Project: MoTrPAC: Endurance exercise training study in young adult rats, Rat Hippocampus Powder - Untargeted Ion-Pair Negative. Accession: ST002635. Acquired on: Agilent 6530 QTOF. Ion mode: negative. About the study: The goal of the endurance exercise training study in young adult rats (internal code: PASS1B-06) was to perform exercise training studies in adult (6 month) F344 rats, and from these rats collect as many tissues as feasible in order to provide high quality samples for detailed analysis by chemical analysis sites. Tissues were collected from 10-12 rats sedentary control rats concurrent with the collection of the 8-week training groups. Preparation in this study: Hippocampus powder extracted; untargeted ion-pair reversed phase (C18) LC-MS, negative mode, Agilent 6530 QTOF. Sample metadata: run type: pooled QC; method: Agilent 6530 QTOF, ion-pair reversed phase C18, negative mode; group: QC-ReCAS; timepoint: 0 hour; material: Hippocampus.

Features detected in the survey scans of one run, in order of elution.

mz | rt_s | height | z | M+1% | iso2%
500.082 | 220 | 7.9e2 | - | - | -
516.045 | 220 | 7.8e2 | - | - | -
366.999 | 220 | 7.5e2 | - | - | -
1116.014 | 220 | 7.2e2 | - | - | -
414.127 | 221 | 1.7e3 | - | - | -
331.046 | 221 | 1.7e3 | - | - | -
515.045 | 221 | 9.5e2 | - | - | -
132.923 | 221 | 9.2e2 | - | - | -
931.017 | 221 | 8.6e2 | - | - | -
1094.032 | 221 | 8.2e2 | - | - | -
906.028 | 221 | 7.5e2 | - | - | -
707.065 | 221 | 7.4e2 | - | - | -
884.045 | 221 | 6.7e2 | - | - | -
903.017 | 221 | 6.7e2 | 1 | 74 | -
725.033 | 222 | 1.3e3 | - | - | -
115.921 | 222 | 8.9e2 | - | - | -
706.063 | 222 | 8.7e2 | - | - | -
721.024 | 222 | 8.2e2 | - | - | -
728.044 | 222 | 7.4e2 | - | - | -
1091.019 | 222 | 7.0e2 | - | - | -
1093.019 | 222 | 6.8e2 | - | - | -
1101.048 | 222 | 6.7e2 | 1 | 79 | -
713.081 | 222 | 6.6e2 | - | - | -
1023.975 | 222 | 6.6e2 | - | - | -
346.010 | 222 | 6.6e2 | - | - | -
353.028 | 223 | 1.9e3 | - | - | -
99.926 | 223 | 1.4e3 | - | - | -
722.029 | 223 | 1.2e3 | - | - | -
907.031 | 223 | 1.2e3 | 1 | 50 | 86
315.081 | 223 | 9.1e2 | - | - | -
913.042 | 223 | 8.9e2 | 1 | 72 | -
215.960 | 224 | 1.2e3 | - | - | -
522.062 | 224 | 1.1e3 | - | - | -
1097.032 | 224 | 1.1e3 | 1 | 66 | -
337.063 | 224 | 1.0e3 | - | - | -
916.050 | 224 | 9.4e2 | - | - | -
701.047 | 224 | 9.3e2 | - | - | -
537.028 | 224 | 8.5e2 | - | - | -
201.981 | 224 | 7.7e2 | - | - | -
1114.007 | 224 | 7.1e2 | 1 | 91 | -
678.063 | 224 | 7.0e2 | - | - | -
102.056 | 224 | 6.8e2 | - | - | -
147.050 | 225 | 7.5e2 | - | - | -
743.003 | 225 | 6.9e2 | - | - | -
729.045 | 225 | 6.8e2 | 1 | 58 | -
1121.029 | 225 | 6.5e2 | - | - | -
1105.057 | 225 | 6.5e2 | - | - | -
436.108 | 227 | 1.2e3 | - | - | -
267.072 | 228 | 9.9e2 | - | - | -
117.930 | 228 | 8.5e2 | - | - | -
134.895 | 235 | 2.0e3 | - | - | -
136.892 | 235 | 8.2e2 | - | - | -
102.976 | 236 | 1.2e3 | - | - | -
955.970 | 237 | 9.6e2 | - | - | -
687.912 | 238 | 7.6e2 | - | - | -
374.992 | 238 | 7.1e2 | - | - | -
474.968 | 239 | 7.9e2 | - | - | -
118.926 | 241 | 7.0e2 | - | - | -
692.915 | 241 | 6.5e2 | - | - | -
600.960 | 242 | 6.6e2 | - | - | -
516.956 | 243 | 8.4e2 | - | - | -
463.012 | 243 | 6.7e2 | - | - | -
749.930 | 244 | 7.9e2 | - | - | -
511.952 | 245 | 1.1e3 | - | - | -
504.998 | 245 | 8.6e2 | - | - | -
638.971 | 246 | 8.6e2 | - | - | -
575.945 | 246 | 8.0e2 | - | - | -
574.946 | 247 | 1.0e3 | - | - | -
650.928 | 247 | 8.8e2 | - | - | -
598.959 | 247 | 7.8e2 | - | - | -
611.927 | 247 | 6.9e2 | - | - | -
529.925 | 248 | 1.0e3 | - | - | -
572.944 | 248 | 7.2e2 | - | - | -
593.948 | 248 | 6.9e2 | - | - | -
498.984 | 249 | 1.2e3 | - | - | -
480.987 | 249 | 1.1e3 | - | - | -
159.940 | 249 | 9.5e2 | - | - | -
556.969 | 250 | 1.1e3 | - | - | -
429.949 | 250 | 7.8e2 | - | - | -
689.910 | 251 | 7.0e2 | - | - | -
982.024 | 253 | 8.2e2 | - | - | -
132.031 | 256 | 1.5e3 | - | - | -
266.946 | 261 | 1.6e3 | - | - | -
167.021 | 261 | 8.7e2 | - | - | -
197.032 | 262 | 1.9e3 | - | - | -
165.005 | 262 | 1.6e3 | - | - | -
183.016 | 263 | 2.1e3 | - | - | -
201.957 | 266 | 7.8e2 | - | - | -
199.851 | 269 | 1.2e3 | - | - | -
159.940 | 270 | 1.3e3 | - | - | -
687.921 | 271 | 6.5e2 | - | - | -
656.964 | 274 | 8.5e2 | - | - | -
687.910 | 275 | 6.8e2 | - | - | -
429.948 | 277 | 6.9e2 | - | - | -
982.021 | 278 | 9.2e2 | - | - | -
156.944 | 278 | 7.9e2 | - | - | -
197.032 | 279 | 1.2e3 | - | - | -
511.955 | 279 | 9.1e2 | - | - | -
201.957 | 279 | 8.9e2 | - | - | -
404.065 | 279 | 8.1e2 | - | - | -
